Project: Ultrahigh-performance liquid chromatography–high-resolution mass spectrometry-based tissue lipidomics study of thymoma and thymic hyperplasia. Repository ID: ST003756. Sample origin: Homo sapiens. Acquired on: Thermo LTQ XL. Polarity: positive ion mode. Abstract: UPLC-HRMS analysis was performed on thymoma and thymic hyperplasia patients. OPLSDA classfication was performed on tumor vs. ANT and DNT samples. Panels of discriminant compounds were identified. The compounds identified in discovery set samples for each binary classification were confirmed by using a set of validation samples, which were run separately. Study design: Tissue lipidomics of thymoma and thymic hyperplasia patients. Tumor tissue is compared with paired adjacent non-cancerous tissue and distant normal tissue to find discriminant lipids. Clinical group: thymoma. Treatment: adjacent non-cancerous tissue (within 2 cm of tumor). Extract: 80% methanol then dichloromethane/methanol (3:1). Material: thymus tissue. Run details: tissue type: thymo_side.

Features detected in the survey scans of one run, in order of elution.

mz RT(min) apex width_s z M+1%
192.141 8.96 1.0e4 9 - -
856.526 8.96 7.9e3 10 - -
903.572 8.96 6.1e3 25 - -
578.493 8.96 5.4e3 6 - -
882.605 8.98 2.3e4 12 1 52
768.501 8.98 1.6e4 11 - -
768.621 8.98 1.4e4 13 1 45
627.514 8.98 9.2e3 11 - -
758.607 9.00 1.4e4 12 1 43
198.123 9.00 5.4e3 8 - -
1046.793 9.00 5.3e3 17 - -
820.619 9.01 2.6e4 14 1 49
761.560 9.01 1.6e4 7 - -
810.645 9.01 1.3e4 12 - -
761.627 9.01 1.1e4 9 - -
787.717 9.01 6.5e3 18 - -
231.116 9.01 6.4e3 46 - -
797.623 9.03 3.1e4 16 1 26
199.990 9.03 1.2e4 6 - -
760.504 9.03 6.5e3 5 - -
628.506 9.04 6.8e3 16 - -
384.323 9.04 6.5e3 18 - -
747.562 9.04 5.9e3 11 - -
760.566 9.06 2.5e4 8 - -
782.604 9.07 5.3e3 7 - -
796.620 9.09 6.4e4 18 - -
708.511 9.09 3.7e4 19 - -
384.336 9.09 2.0e4 31 - -
768.524 9.09 1.7e4 7 - -
787.556 9.09 1.1e4 16 - -
780.634 9.09 1.0e4 29 1 49
823.638 9.09 1.0e4 17 - -
223.149 9.09 7.7e3 61 - -
429.418 9.09 7.4e3 21 - -
190.105 9.09 5.6e3 12 - -
429.392 9.10 7.3e3 11 - -
116.081 9.10 5.6e3 15 - -
662.571 9.12 1.0e4 32 - -
790.669 9.12 6.3e3 53 - -
709.514 9.13 1.7e4 24 - -
199.987 9.13 1.5e4 30 - -
273.254 9.13 6.9e3 23 - -
822.635 9.17 2.1e4 14 - -
786.546 9.17 1.5e4 16 - -
114.066 9.17 1.3e4 24 - -
776.582 9.17 9.7e3 6 - -
582.592 9.17 6.7e3 13 - -
786.668 9.18 1.5e4 6 1 64
794.584 9.18 1.2e4 9 - -
496.508 9.18 7.5e3 11 1 50
133.105 9.18 6.5e3 9 - -
786.428 9.20 7.4e3 9 3 117
384.373 9.20 7.0e3 8 - -
385.340 9.20 7.0e3 14 - -
218.140 9.20 6.4e3 7 - -
144.102 9.20 6.4e3 38 - -
786.440 9.20 6.3e3 15 - -
109.076 9.20 5.4e3 23 - -
786.554 9.21 1.9e4 14 - -
760.558 9.21 1.4e4 4 1 51
786.490 9.21 8.5e3 20 - -
384.325 9.21 7.8e3 11 - -
740.558 9.21 7.1e3 14 - -
142.026 9.21 6.1e3 31 - -
429.395 9.21 6.0e3 9 - -
764.545 9.21 6.0e3 26 - -
760.524 9.21 5.9e3 7 - -
786.577 9.23 4.6e4 12 - -
114.091 9.23 6.2e3 21 - -
520.507 9.23 5.7e3 5 - -
384.330 9.24 8.2e3 7 - -
429.537 9.24 7.8e3 7 - -
786.764 9.24 6.5e3 13 - -
760.541 9.24 5.2e3 7 - -
198.118 9.26 1.9e4 8 - -
771.575 9.26 1.9e4 14 - -
760.564 9.26 1.1e4 7 1 62
787.695 9.26 6.7e3 5 - -
618.530 9.26 5.9e3 26 - -
970.555 9.26 5.6e3 12 - -
339.333 9.26 5.3e3 28 - -
268.077 9.26 5.2e3 7 - -
787.578 9.27 2.8e4 17 - -
718.595 9.27 1.2e4 8 - -
718.606 9.27 7.2e3 11 - -
786.768 9.27 6.0e3 9 - -
786.639 9.29 4.6e4 29 - -
788.644 9.29 6.8e3 20 - -
752.594 9.29 5.8e3 8 - -
816.590 9.29 5.7e3 9 - -
786.681 9.31 1.5e4 20 - -
786.520 9.31 1.4e4 21 - -
786.701 9.31 1.0e4 17 - -
822.649 9.31 5.9e3 5 - -
752.538 9.31 5.8e3 6 - -
863.637 9.31 5.2e3 17 - -
793.568 9.32 1.6e4 16 - -
812.574 9.32 1.5e4 14 1 53
552.534 9.32 1.4e4 14 - -
787.653 9.32 8.9e3 7 - -
